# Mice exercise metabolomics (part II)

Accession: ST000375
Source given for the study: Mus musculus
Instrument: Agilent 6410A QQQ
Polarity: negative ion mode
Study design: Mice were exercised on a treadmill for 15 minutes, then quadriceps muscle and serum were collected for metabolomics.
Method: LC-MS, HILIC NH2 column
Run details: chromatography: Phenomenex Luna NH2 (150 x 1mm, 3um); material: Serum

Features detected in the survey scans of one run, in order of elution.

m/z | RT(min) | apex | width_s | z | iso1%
960.489 | 3.77 | 1.1e3 | 35 | - | -
898.552 | 3.77 | 1.1e3 | 20 | - | -
299.258 | 3.77 | 8.3e2 | 18 | - | -
343.243 | 3.77 | 8.3e2 | 9 | - | -
379.252 | 3.79 | 1.5e3 | 15 | - | -
71.015 | 3.79 | 1.5e3 | 51 | - | -
95.015 | 3.79 | 8.4e2 | 13 | - | -
181.072 | 3.80 | 3.8e3 | 56 | - | -
341.218 | 3.80 | 2.1e3 | 8 | - | -
208.072 | 3.80 | 1.9e3 | 105 | - | -
101.025 | 3.80 | 1.6e3 | 51 | - | -
905.519 | 3.80 | 1.3e3 | 17 | - | -
872.538 | 3.82 | 2.1e3 | 21 | 1 | 83
959.483 | 3.82 | 1.9e3 | 37 | - | -
321.238 | 3.82 | 9.7e2 | 18 | - | -
869.536 | 3.82 | 8.4e2 | 13 | - | -
285.102 | 3.84 | 3.9e3 | 326 | 1 | 18
249.152 | 3.84 | 1.2e3 | 12 | - | -
875.545 | 3.84 | 1.1e3 | 16 | - | -
321.228 | 3.84 | 8.1e2 | 15 | - | -
461.312 | 3.85 | 3.7e3 | 12 | 1 | 26
377.236 | 3.85 | 3.3e3 | 12 | 1 | 39
121.030 | 3.85 | 2.9e3 | 11 | 1 | 9
171.103 | 3.85 | 1.3e3 | 19 | - | -
379.246 | 3.85 | 1.2e3 | 8 | - | -
483.300 | 3.85 | 1.1e3 | 13 | - | -
271.087 | 3.85 | 9.5e2 | 12 | - | -
261.060 | 3.85 | 7.9e2 | 5 | - | -
180.061 | 3.85 | 7.9e2 | 29 | - | -
161.046 | 3.87 | 1.5e3 | 61 | - | -
131.035 | 3.87 | 9.1e2 | 23 | - | -
855.504 | 3.89 | 2.3e3 | 11 | 1 | 47
941.495 | 3.89 | 7.9e2 | 19 | - | -
849.549 | 3.90 | 1.5e3 | 13 | 1 | 62
895.521 | 3.90 | 1.4e3 | 12 | 1 | 52
847.534 | 3.90 | 1.2e3 | 11 | 1 | 68
291.215 | 3.90 | 1.2e3 | 7 | - | -
177.043 | 3.90 | 9.6e2 | 52 | - | -
113.025 | 3.92 | 3.1e3 | 55 | - | -
831.503 | 3.92 | 3.1e3 | 14 | 1 | 53
